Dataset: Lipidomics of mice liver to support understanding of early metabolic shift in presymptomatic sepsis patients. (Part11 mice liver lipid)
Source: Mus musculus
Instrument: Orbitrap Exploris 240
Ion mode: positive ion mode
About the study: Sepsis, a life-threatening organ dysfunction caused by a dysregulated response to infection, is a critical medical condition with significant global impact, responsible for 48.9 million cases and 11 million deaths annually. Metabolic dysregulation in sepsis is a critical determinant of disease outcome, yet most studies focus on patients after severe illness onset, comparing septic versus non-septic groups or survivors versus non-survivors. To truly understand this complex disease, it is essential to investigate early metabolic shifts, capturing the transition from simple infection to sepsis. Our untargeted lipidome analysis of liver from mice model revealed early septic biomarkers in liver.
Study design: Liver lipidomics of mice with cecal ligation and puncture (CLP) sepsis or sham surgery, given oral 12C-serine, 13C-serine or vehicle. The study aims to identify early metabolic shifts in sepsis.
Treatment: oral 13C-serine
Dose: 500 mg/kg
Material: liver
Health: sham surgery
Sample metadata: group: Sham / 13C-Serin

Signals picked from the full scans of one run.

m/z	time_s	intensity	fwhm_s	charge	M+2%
776.573	962	1.7e5	20	-	-
798.594	962	1.4e5	9	-	-
565.354	962	1.3e5	9	-	-
956.844	962	1.3e5	3	-	-
920.706	963	5.4e5	5	1	-
991.851	963	4.5e5	6	1	-
824.771	963	3.7e5	9	1	-
1054.880	963	1.5e5	4	1	-
768.708	964	5.7e5	6	1	-
937.797	964	3.7e5	5	-	-
998.816	964	3.1e5	5	-	-
751.555	964	2.2e5	7	-	-
955.710	964	2.0e5	6	1	-
1003.774	964	1.6e5	5	1	-
986.703	964	1.4e5	3	-	-
996.741	964	1.3e5	9	-	-
643.484	964	1.3e5	11	-	-
910.664	964	1.3e5	7	-	-
794.723	964	3.4e5	11	-	-
999.819	964	3.3e5	5	-	-
781.580	964	2.1e5	5	-	-
862.784	964	1.7e5	17	-	-
850.784	964	1.7e5	8	-	-
796.739	964	1.7e5	5	-	-
820.738	965	7.1e5	7	1	-
934.787	965	3.3e5	5	1	-
877.805	965	2.3e5	5	-	-
960.801	965	1.8e5	3	-	-
939.744	965	1.6e5	4	-	-
799.678	965	1.4e5	7	-	-
825.694	966	2.9e5	5	1	-
722.583	966	1.8e5	6	-	-
867.684	966	1.1e6	4	1	21
841.668	966	1.8e5	5	-	-
1063.802	967	1.3e6	3	2	-
888.801	967	7.9e5	5	1	22
1063.303	967	5.3e5	3	-	-
913.798	968	8.0e5	5	-	-
526.432	968	3.5e5	442	-	-
616.463	968	2.0e5	306	-	-
514.395	968	2.0e5	10	-	-
681.485	968	1.6e5	13	-	-
673.495	968	2.0e5	5	-	-
700.427	968	1.6e5	13	-	-
972.801	969	1.4e6	4	1	-
977.759	969	4.0e5	4	1	-
1028.864	969	3.7e5	3	1	-
983.881	969	3.7e5	5	-	-
988.719	969	3.3e5	4	-	-
961.699	969	3.2e5	5	-	-
935.683	969	3.1e5	5	-	-
614.484	969	2.6e5	341	-	-
710.394	969	2.4e5	15	-	-
774.690	969	2.3e5	32	-	-
227.450	969	2.1e5	5	-	-
840.123	969	1.9e5	11	-	-
665.499	969	1.8e5	8	-	-
711.398	969	1.8e5	7	-	-
354.285	969	1.6e5	71	-	-
335.279	969	1.5e5	11	-	-
779.580	969	1.4e5	7	-	-
203.086	970	6.5e5	5	-	-
962.704	970	4.4e5	5	1	-
912.798	970	4.2e5	4	-	-
886.785	970	3.8e5	3	1	-
556.442	970	3.6e5	19	-	-
548.504	970	3.5e5	15	-	-
1000.831	970	3.0e5	5	-	-
496.421	970	2.7e5	64	-	-
533.280	970	2.7e5	6	-	-
789.574	970	2.6e5	5	-	-
920.777	970	2.4e5	4	-	-
368.425	970	1.9e5	19	-	-
658.510	970	1.8e5	14	-	-
760.059	970	1.7e5	5	-	-
817.609	970	1.7e5	14	-	-
636.478	970	1.6e5	7	-	-
473.377	970	1.6e5	9	-	-
968.863	970	6.8e5	4	1	-
700.597	970	3.3e5	33	-	-
745.547	970	2.9e5	9	-	-
778.916	970	2.5e5	7	-	-
714.529	970	2.3e5	5	-	-
424.897	970	2.3e5	20	-	-
440.358	970	2.2e5	423	-	-
787.677	970	2.2e5	11	-	-
748.545	970	2.0e5	9	-	-
701.526	970	2.0e5	16	3	-
628.500	970	2.0e5	7	-	-
350.254	970	1.8e5	5	-	-
809.742	970	1.8e5	7	-	-
476.306	970	1.7e5	11	-	-
218.920	970	1.7e5	8	-	-
714.618	971	7.4e5	4	1	-
752.560	972	2.7e5	9	-	-
694.520	972	1.7e5	20	-	-
660.489	972	1.5e5	34	-	-
543.340	972	1.5e5	3	-	-
976.830	972	1.2e6	7	1	-
990.848	972	1.0e6	6	1	-
917.700	972	4.0e5	3	-	-
902.729	972	3.7e5	3	-	-
910.785	972	2.9e5	7	-	-
963.816	972	2.2e5	3	-	-
1002.847	972	2.1e5	5	1	-
1424.388	972	1.9e5	3	1	-
864.801	972	1.8e5	8	-	-
788.681	972	1.7e5	7	-	-
736.753	972	1.3e5	4	-	-
974.817	973	1.4e6	5	1	-
782.723	973	4.6e5	9	1	24
838.785	973	2.8e5	9	1	-
777.579	973	1.5e5	4	-	-
683.601	973	1.4e5	8	-	-
979.773	974	6.9e5	5	1	29
995.746	974	6.1e5	5	1	33
1030.878	974	4.3e5	5	1	47
1016.864	974	2.6e5	5	1	-
1100.812	974	1.1e6	3	2	-
1100.311	974	4.0e5	3	-	-
936.797	974	2.3e5	6	2	-
808.738	975	1.8e5	9	-	-
839.709	975	1.3e5	6	1	-
860.770	976	6.3e5	5	1	-
865.725	976	4.2e5	3	1	-
881.699	976	2.3e5	4	1	-
224.956	976	1.3e5	13	-	-
685.436	976	2.1e5	11	-	-
955.769	977	1.1e6	11	1	22
971.739	977	9.3e5	12	1	-
992.861	977	4.2e5	13	1	-
1006.876	978	8.6e5	12	1	28
886.786	978	8.1e5	5	1	-
891.741	978	4.7e5	5	1	23
907.716	978	2.6e5	5	1	-
912.801	978	4.2e5	5	1	-
946.734	979	9.5e5	9	-	-
917.756	979	2.3e5	5	1	-
982.793	979	1.3e5	7	-	-
981.867	980	1.2e6	8	-	-
940.833	980	1.0e6	4	1	-
939.815	980	1.7e5	5	-	-
869.146	980	1.3e5	9	-	-
758.222	980	1.6e5	10	-	-
1137.320	981	3.8e5	3	2	-
739.887	981	1.3e5	11	-	-
828.792	982	1.3e6	4	-	-
884.855	982	6.8e5	4	-	-
833.748	982	6.2e5	4	-	-
967.851	982	5.3e5	9	-	-
856.819	982	4.4e5	5	-	-
801.693	982	4.3e5	6	1	-
870.831	982	4.2e5	4	-	-
855.814	982	3.5e5	4	-	-
899.874	982	2.5e5	4	-	-
849.722	982	2.5e5	4	-	-
902.741	982	2.3e5	3	-	-
913.892	982	2.4e5	3	1	-
974.298	982	2.1e5	3	2	-
817.668	982	1.8e5	4	-	-
822.755	983	4.9e5	7	1	-
827.710	983	2.5e5	6	1	-
839.787	983	2.1e5	4	-	-
796.739	984	1.0e6	6	1	17
723.535	984	2.7e5	98	2	-
331.248	984	1.9e5	350	-	-
892.542	984	1.8e5	288	-	-
765.061	984	1.6e5	7	-	-
730.535	984	1.5e5	3	-	-
849.518	984	1.5e5	9	-	-
758.668	984	1.5e5	13	-	-
718.529	984	1.4e5	6	-	-
1034.678	984	1.4e5	18	-	-
890.817	984	1.0e6	5	1	31
869.699	984	9.5e5	5	1	24
852.800	984	5.0e5	7	1	-
762.559	984	2.6e5	6	-	-
687.506	984	2.2e5	7	-	-
426.343	984	2.1e5	26	-	-
777.575	984	1.9e5	5	-	-
572.437	984	1.8e5	290	-	-
811.103	984	1.6e5	12	2	-
789.577	984	1.6e5	11	-	-
356.909	984	1.6e5	106	-	-
602.448	984	1.5e5	54	-	-
790.586	984	1.3e5	12	-	-
915.814	985	5.4e5	5	-	-
759.898	985	3.5e5	5	-	-
937.699	985	3.2e5	4	1	-
778.914	985	2.7e5	7	-	-
682.180	985	2.5e5	7	-	-
760.463	985	2.3e5	88	-	-
484.384	985	2.3e5	290	-	-
889.802	985	2.3e5	3	-	-
750.554	985	2.1e5	5	-	-
914.817	985	2.0e5	4	-	-
791.586	985	2.0e5	3	-	-
738.043	985	1.9e5	3	-	-
992.739	985	1.8e5	7	-	-
470.369	985	1.7e5	227	-	-
